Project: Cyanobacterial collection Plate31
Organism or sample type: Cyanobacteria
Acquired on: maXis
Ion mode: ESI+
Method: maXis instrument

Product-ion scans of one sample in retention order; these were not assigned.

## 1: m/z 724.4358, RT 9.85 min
139.0657 20
145.1006 23
169.0745 19
208.1803 19
211.1225 19
239.2233 19
264.1107 21
309.1595 19
318.2320 27
329.2326 21
336.2512 100
414.2769 19
416.1667 19
416.2845 19
505.3192 21
509.2847 26
563.2086 20
563.3713 19

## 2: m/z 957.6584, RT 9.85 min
221.1578 44
230.9208 48
242.9407 47
357.7424 52
379.2454 48
443.1639 50
458.3367 50
472.4922 47
539.3247 48
551.3572 61
559.2644 47
697.4271 65
698.4083 54
703.4600 47
902.6050 55
953.6704 50
954.6851 52
955.6822 100

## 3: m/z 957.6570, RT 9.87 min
184.9795 48
219.1465 47
226.9564 75
301.2113 57
313.1366 51
328.9253 63
331.2285 47
372.1854 48
430.9106 45
507.3572 46
573.1723 54
625.3534 46
647.4030 47
661.5029 63
697.3988 87
840.2905 58
953.6701 100
955.6476 50

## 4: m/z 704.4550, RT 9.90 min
94.0861 6
108.0827 5
216.1407 31
218.1413 7
303.1947 6
319.2599 6
390.2968 8
410.4625 7
452.3957 6
493.3111 21
494.3112 6
519.3251 18
520.3287 7
598.9051 6
616.3797 8
630.4394 6
702.4569 6
704.4461 100

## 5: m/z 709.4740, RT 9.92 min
214.1413 8
255.1361 8
271.1473 9
315.2228 8
493.3163 54
494.3267 11
508.2800 18
519.3339 22
537.2834 28
538.2778 9
539.2896 8
650.7777 7
672.4825 7
683.4529 7
696.0601 8
705.4549 39
706.4465 100
707.4454 43

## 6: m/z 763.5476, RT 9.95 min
95.8937 58
149.0685 66
184.0713 58
186.1155 54
263.1541 55
339.2161 85
340.9117 62
349.2447 65
378.2924 60
387.1891 62
423.9082 58
453.7931 100
459.9656 62
461.2940 59
494.5779 78
498.0496 64
738.0266 64
761.4853 64

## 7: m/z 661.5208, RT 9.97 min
196.0931 46
216.1425 100
217.1425 36
223.8089 34
263.1586 93
296.2606 36
336.2504 52
350.2262 48
350.2516 63
447.3171 52
449.2883 85
450.2951 35
475.3027 100
476.3013 46
544.4321 35
545.4269 35
659.2871 64
659.4435 36

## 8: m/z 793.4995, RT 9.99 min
97.0689 6
117.0890 6
219.1778 5
296.2542 9
431.2716 5
491.2571 28
492.2666 9
494.5621 6
543.2947 28
547.8637 6
608.3976 6
621.4158 5
665.4409 6
709.3776 5
776.0264 6
790.2977 6
791.4544 5
793.4892 100

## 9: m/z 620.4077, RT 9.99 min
286.1959 6
301.1467 6
312.3270 25
313.3292 6
345.2180 6
361.2336 6
405.2620 100
406.2596 22
407.2680 8
431.2779 53
432.2902 20
433.2867 8
445.3419 6
486.4161 6
530.4205 10
603.5062 9
617.4429 8
618.4542 12

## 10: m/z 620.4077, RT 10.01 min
210.0917 6
216.1391 6
217.1431 6
293.1393 7
296.2496 5
305.1738 6
308.2589 4
319.1550 4
405.2608 100
406.2671 29
407.2731 7
431.2759 44
432.2803 27
458.3316 4
530.4236 6
532.4189 8
560.3778 6
603.5012 5

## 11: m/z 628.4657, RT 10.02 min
106.0723 8
158.9661 7
222.1619 7
251.1237 7
296.2596 25
297.2624 7
302.1860 6
318.2399 100
319.2440 33
329.9438 7
333.1995 24
336.2466 15
344.2079 7
351.8301 7
413.2438 8
414.2519 7
482.8081 9
626.4368 8

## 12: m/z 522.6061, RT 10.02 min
125.0216 6
138.0558 6
151.0704 6
158.0044 6
182.0781 13
207.1360 6
270.3141 10
304.2203 17
324.2501 7
335.2392 11
378.7487 11
432.3392 9
505.3775 7
507.3480 6
520.2634 6
520.3906 22
520.5763 13
522.5987 100

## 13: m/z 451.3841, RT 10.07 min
111.0633 12
171.0074 12
185.8816 10
189.0166 11
258.1443 11
259.9092 12
270.0195 10
279.1610 10
301.1417 10
338.3381 10
379.2985 10
410.3234 17
413.2629 100
414.2669 23
436.4171 10
448.3772 15
449.1740 15
449.2757 10

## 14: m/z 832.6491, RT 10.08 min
360.3220 6
361.2338 4
361.3235 4
494.5596 11
495.2981 100
496.3010 37
497.3013 6

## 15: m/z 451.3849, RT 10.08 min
114.0932 17
156.1355 20
267.1289 17
296.2531 18
344.2403 14
363.8682 20
385.7275 23
393.0715 16
400.3175 19
402.4746 20
413.2639 100
413.3097 18
414.2693 27
445.7710 18
448.8522 19
449.1600 18
449.3426 15

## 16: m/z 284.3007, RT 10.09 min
95.0861 50
116.0466 50
136.9117 63
138.0341 51
158.1464 56
173.1189 50
173.1477 54
176.0034 52
203.1643 56
212.2157 56
224.0486 60
239.0587 59
240.8901 61
243.1440 98
244.0573 57
264.2353 59
267.2786 100
282.2644 66

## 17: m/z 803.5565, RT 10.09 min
150.0900 9
171.0130 10
187.1232 9
230.1548 9
291.8541 9
301.1367 23
336.2486 17
413.2624 100
414.2684 42
433.2896 9
465.2122 10
494.5606 10
518.3411 8
787.5198 9
800.2472 8
801.2921 23
801.5117 15
801.7900 16

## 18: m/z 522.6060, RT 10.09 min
170.0012 11
182.1205 10
296.2611 9
304.2209 11
335.2560 9
394.0388 9
404.0893 9
413.2613 9
432.3477 28
433.3336 9
437.3193 18
451.2165 10
454.9571 9
457.8398 10
519.3311 8
520.3381 9
520.3964 100
520.5814 18

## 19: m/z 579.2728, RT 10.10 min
216.1516 22
239.1540 15
241.1311 18
360.3330 17
361.2323 46
387.2414 25
388.2541 26
406.2069 14
420.2258 14
450.1898 22
503.2428 60
504.2292 34
505.2454 26
507.2607 19
535.2697 41
551.2663 22
576.3649 100
577.3676 60

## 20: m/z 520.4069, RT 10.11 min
97.0703 12
149.0973 14
164.0679 14
226.0856 15
270.3074 26
294.7282 14
304.2244 100
305.2316 40
307.2265 13
432.3462 45
433.3582 14
461.2800 13
473.3044 13
480.8944 12
487.6873 12
517.3567 18
518.3455 14
518.4301 12

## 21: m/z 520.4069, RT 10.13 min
88.8783 9
147.1141 10
230.1562 10
240.0807 10
286.8893 9
304.2238 43
315.1371 11
318.2509 10
321.1897 11
358.7332 9
432.3443 18
434.2393 10
434.3554 10
449.8885 9
517.3821 10
518.3578 9
518.4255 11
520.4016 100

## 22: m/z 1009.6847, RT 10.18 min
195.2171 12
221.0871 11
223.0980 11
263.1643 12
318.2330 17
448.7797 11
454.3113 13
554.2172 12
621.4594 11
643.4611 12
658.4657 12
672.6055 11
673.5245 11
739.5266 12
750.3578 10
843.6193 10
1007.6568 14
1009.6706 100

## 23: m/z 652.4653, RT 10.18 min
146.1109 10
179.1501 10
198.2038 10
219.1737 11
312.3310 34
313.3334 12
316.1700 11
318.2406 100
319.2411 21
330.2993 10
336.2517 64
337.2491 12
357.2005 15
360.2318 14
360.2771 10
558.4487 12
615.8608 11
649.4828 10

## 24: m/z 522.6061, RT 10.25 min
83.9883 22
182.0918 21
226.9447 16
239.1521 32
254.1535 19
269.2584 16
270.3121 22
278.2610 20
304.2235 70
318.2320 18
402.8598 21
433.3273 18
453.4025 20
481.3447 22
517.6525 20
519.3961 20
520.3956 100
520.5884 30

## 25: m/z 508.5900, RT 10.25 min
124.1154 69
130.9997 60
161.1041 63
173.1380 72
218.9285 68
220.1818 68
224.2313 62
242.0199 79
257.3011 76
284.3306 69
285.3525 59
290.1846 76
290.1961 68
313.1858 59
438.8708 72
442.8029 62
505.5208 84
506.3821 100

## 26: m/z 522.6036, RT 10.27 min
184.8857 17
193.0982 8
202.1174 8
249.1745 8
270.3126 19
281.0573 8
304.2229 50
305.1068 8
305.2305 18
306.2934 8
344.6927 9
355.7091 8
432.3447 58
433.3504 18
434.3491 10
519.3833 10
520.3941 100
520.5817 13

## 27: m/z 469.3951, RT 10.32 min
167.1079 69
210.1427 63
228.2033 68
259.1494 63
283.1825 61
302.9128 81
303.1622 75
336.2469 100
360.3138 98
403.9387 64
410.3116 68
427.2658 68
466.3120 73
466.5097 95
466.5533 69
467.0687 71
467.3432 53
467.5415 68

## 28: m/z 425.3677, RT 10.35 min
98.9044 94
141.0673 80
161.0937 70
183.1143 70
186.0525 95
187.0066 73
215.1400 80
225.8192 83
268.0868 78
327.7561 72
328.1345 88
360.3111 77
376.8603 72
384.2329 77
386.2368 100
393.3724 78
394.2927 77
406.4822 83

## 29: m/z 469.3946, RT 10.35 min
130.1534 38
172.1178 52
226.9449 45
237.1859 38
319.2440 39
331.9055 42
360.3149 42
361.1786 37
373.6796 58
426.2663 38
458.0497 68
466.3006 47
466.3631 49
466.5362 38
467.2878 100
467.5230 67
467.7954 54
467.8342 52

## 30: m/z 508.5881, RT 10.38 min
54.9215 51
134.0970 100
155.0439 56
163.1466 55
223.1608 47
243.9433 56
256.2928 47
360.3213 52
371.1549 57
372.3619 45
408.2062 49
413.2634 54
431.2411 55
458.2721 51
482.8086 61
493.4714 52
506.4302 58
506.5639 65

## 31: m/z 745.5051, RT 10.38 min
49.0197 8
200.0652 9
226.9485 10
230.0532 9
296.2587 11
318.2447 16
319.2409 11
336.2621 10
350.2268 8
432.3081 8
564.8736 9
693.3467 20
709.3804 100
710.3870 8
735.5084 8
742.4981 19
742.5408 15
743.5238 12

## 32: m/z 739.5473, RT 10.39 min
202.0346 45
219.1550 48
226.9491 52
233.1879 48
237.1555 43
318.2350 79
369.2572 43
388.2155 74
425.3617 100
426.3705 74
430.8973 47
445.3562 48
504.3261 71
525.3414 61
620.4053 57
735.9988 43
736.4860 55
737.5235 48

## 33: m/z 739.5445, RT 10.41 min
163.0703 59
226.9478 63
296.2525 73
318.2356 72
336.2485 56
337.2573 73
381.7330 58
388.2181 98
413.3392 84
447.3205 77
556.4300 100
643.4941 61
645.5086 86
666.4556 64
724.6777 56
735.4722 74
736.5466 56
737.5477 88

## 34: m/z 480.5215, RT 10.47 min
140.9829 9
164.0252 9
172.2231 9
184.8906 8
240.1633 8
242.9317 8
256.2634 8
269.2461 8
273.1167 10
277.1606 8
307.1894 9
307.2277 8
347.6737 8
396.2531 13
426.1450 9
442.0590 8
442.8000 10
480.5158 100

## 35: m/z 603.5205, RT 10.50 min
123.0822 6
199.1656 5
226.9474 5
239.1603 7
296.2659 6
309.2558 6
318.2430 36
319.2484 7
404.2357 5
446.3606 26
447.3727 7
530.4171 12
532.4161 6
534.4108 100
535.4197 30
536.4119 7
601.4175 6
601.4507 6

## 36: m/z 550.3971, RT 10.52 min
107.9687 48
123.0425 52
128.9555 70
129.0686 48
164.1474 47
175.1526 43
305.1483 63
323.2080 42
334.2311 100
371.1614 46
387.9022 46
433.8743 42
455.0617 46
458.3537 44
492.4514 45
547.4293 45
547.6063 50
548.3979 68

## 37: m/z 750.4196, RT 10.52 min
189.1498 5
363.8969 4
433.1367 4
444.2706 4
523.2203 4
534.4173 6
535.4131 7
539.0474 4
632.2562 4
685.7731 4
693.3493 5
694.3541 6
695.3222 5
709.3792 100
710.3818 41
711.3770 55
712.3829 34
713.3850 8

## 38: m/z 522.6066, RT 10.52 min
94.9606 72
123.1264 73
184.8825 70
192.9846 77
252.8802 70
253.1776 100
287.3175 73
296.2686 62
305.2282 59
318.0159 67
341.1800 62
416.3331 69
446.7322 61
450.3613 69
453.1744 59
506.4168 66
515.3777 70
520.3995 75

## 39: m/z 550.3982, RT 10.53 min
128.9528 34
131.0860 38
165.1274 41
189.1273 30
197.9423 37
210.1847 32
239.1696 35
240.1653 33
264.1810 31
334.2307 100
335.2299 53
378.3686 32
379.4495 31
436.4926 30
466.5093 46
541.5714 35
546.9294 31
547.4276 41

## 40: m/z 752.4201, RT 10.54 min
197.1395 6
213.1421 6
279.8463 7
304.1920 7
336.2307 9
470.2566 6
534.4161 13
553.3558 6
679.7074 6
693.3405 14
695.3507 6
709.0480 6
709.1647 6
709.3796 100
710.3798 36
711.3731 66
712.3765 41
739.7393 6

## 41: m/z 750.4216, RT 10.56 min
72.9683 4
133.0895 4
161.1262 4
489.8289 4
534.4086 9
535.4074 6
664.4241 4
679.3741 4
693.3401 5
695.3580 5
709.2693 6
709.3751 100
710.3757 53
711.3784 26
712.3823 17
713.3880 6
746.5036 5
747.4834 5

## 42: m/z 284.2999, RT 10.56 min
197.1866 93
218.7804 84
220.2518 100
241.8921 65
243.8865 71
245.8797 80
265.2496 64
266.2938 80
268.2590 75
282.2848 71

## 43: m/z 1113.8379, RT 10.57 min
235.1425 5
292.8820 5
297.0005 5
362.9396 5
410.2862 5
430.9288 5
442.9646 5
446.3694 10
471.0908 7
534.4111 100
535.4134 32
536.4066 7
536.4224 8
583.8926 5
602.3957 5
603.4976 5
849.8273 5
1017.6962 5

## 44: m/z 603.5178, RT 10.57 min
202.1586 4
219.0602 3
239.1598 4
278.1869 3
318.2383 26
319.2421 18
322.2374 4
359.1309 4
446.3567 30
446.6836 3
447.3625 9
530.4172 7
531.4214 5
532.4208 5
533.1003 3
534.4097 100
535.4161 33
536.4165 6

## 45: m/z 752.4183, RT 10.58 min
203.1790 6
212.1670 5
380.1748 5
410.2588 5
534.4053 7
549.3757 6
579.1712 5
693.3407 8
695.3600 9
696.3478 9
709.3738 100
710.3751 55
711.3775 46
712.3749 31
739.2198 6
748.5789 9
749.4835 9
749.5204 9

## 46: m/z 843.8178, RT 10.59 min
161.1226 8
226.9527 13
364.9129 9
379.2402 8
405.2754 8
432.7792 8
446.2724 10
447.2778 7
492.2467 9
502.1159 8
534.4093 100
535.4118 33
536.4142 12
565.2558 9
568.9241 8
767.5258 8
826.7954 14
827.0490 9

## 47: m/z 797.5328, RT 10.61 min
175.1284 42
226.9527 58
295.1840 41
296.2550 70
377.0204 40
397.2639 55
401.2685 41
534.4127 49
535.4114 43
536.3574 41
598.3981 47
619.4215 54
621.4193 100
679.4717 41
724.4637 40
783.0173 49
794.5406 48
795.5621 68

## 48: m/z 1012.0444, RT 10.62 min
115.0803 9
226.9475 12
296.2517 14
414.6906 9
456.8385 9
466.2148 9
489.4224 9
494.5704 15
495.5670 13
496.5674 11
525.4163 10
534.4153 100
535.4128 26
536.4044 13
567.3705 9
759.8403 9
1002.2384 9
1007.9966 9

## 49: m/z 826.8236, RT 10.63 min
184.0963 7
215.1718 7
318.2421 8
321.7189 7
396.9239 8
520.3616 7
523.6127 7
534.0613 7
534.4138 100
535.3637 7
535.4171 36
692.8586 7
779.8649 7
787.4698 7
790.5398 10
812.0082 11
812.0592 7
824.0685 7

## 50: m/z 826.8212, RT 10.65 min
221.1522 10
330.2016 10
333.0939 9
464.8754 9
511.3473 11
534.3099 9
534.4093 100
535.4128 41
544.0271 11
569.3875 9
665.4471 13
756.4762 9
790.0524 11
790.5262 9
792.7381 10
812.5421 9
822.7435 9
823.5505 14

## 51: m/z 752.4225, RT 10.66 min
99.0772 8
235.0648 8
241.1329 9
312.2577 8
446.3545 8
521.2235 10
534.4250 14
535.4594 8
631.4518 13
677.4557 8
694.3563 8
709.3806 100
710.3775 71
711.3755 83
712.3830 39
733.2779 8
738.9692 8
749.5092 12

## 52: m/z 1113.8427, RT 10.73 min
226.9514 4
226.9724 3
285.0489 4
318.2406 4
362.9199 7
488.2816 4
519.9274 3
522.5673 3
534.2359 3
534.4105 100
535.4141 55
536.4138 13
602.4089 7
603.3976 4
636.4504 4
697.4170 3
717.5002 3
1050.6724 3

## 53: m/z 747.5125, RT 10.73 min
102.9169 12
218.2016 14
348.3817 12
377.9202 12
380.8353 11
447.2910 11
451.3239 11
463.2645 18
543.1898 11
598.3817 13
679.4673 13
693.3491 21
709.2186 17
709.3807 100
710.3821 53
711.3750 25
720.5100 13
743.5797 14

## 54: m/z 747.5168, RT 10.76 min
175.1317 6
179.1233 7
182.0706 7
204.1625 7
382.3953 8
413.9490 7
437.7926 8
535.4017 6
548.8555 7
664.4229 7
677.4832 7
709.3785 100
710.3854 28
711.3849 36
743.4848 6
743.5546 9
744.5613 11
745.5282 18

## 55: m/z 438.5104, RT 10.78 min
91.9535 71
146.1190 60
186.0154 72
186.2326 78
214.2428 63
242.2776 58
283.1333 75
288.9666 57
315.1410 75
322.8579 62
329.2402 69
336.2540 65
362.6873 72
369.2228 89
371.1536 68
371.1646 86
384.3499 54
436.4837 100

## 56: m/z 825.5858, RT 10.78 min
179.1234 12
534.4139 100
534.4824 11
535.4169 25
576.8690 11
588.6431 13
662.8084 11
704.2846 11
790.7909 23
804.7408 11
810.2888 12
812.5288 14
813.5496 11
814.9921 12
822.5480 11
822.6005 11
823.3141 25
823.5399 14

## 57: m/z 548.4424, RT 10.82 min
109.1031 7
121.1011 7
124.0803 7
226.9552 9
245.8408 7
275.1598 10
296.7866 7
318.2426 28
319.2348 9
332.2557 100
333.2601 37
336.2452 7
350.2678 10
460.3759 62
461.3789 29
519.3577 11
523.4341 8
545.3717 7

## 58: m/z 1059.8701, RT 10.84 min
226.9545 4
446.3644 4
534.4156 96
535.4180 41
536.4289 11
548.4311 100
549.4345 37
550.3862 4
550.4382 8

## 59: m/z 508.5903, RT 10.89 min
107.0917 21
158.9687 25
161.1853 23
226.9520 19
242.1877 22
256.2684 25
257.2155 21
267.7719 20
278.2483 19
296.2635 100
334.2387 23
371.1645 42
403.0724 19
439.1541 25
450.2392 20
467.4531 20
471.8610 20
477.4153 24

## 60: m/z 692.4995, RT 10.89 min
95.0479 14
133.0673 16
179.1180 22
186.1238 16
223.1721 23
226.9566 34
255.1513 15
260.0773 16
297.1979 18
318.2393 100
319.2393 36
534.3909 15
607.3846 14
622.4018 14
647.9259 15
675.0616 36
675.6690 21
689.5584 15
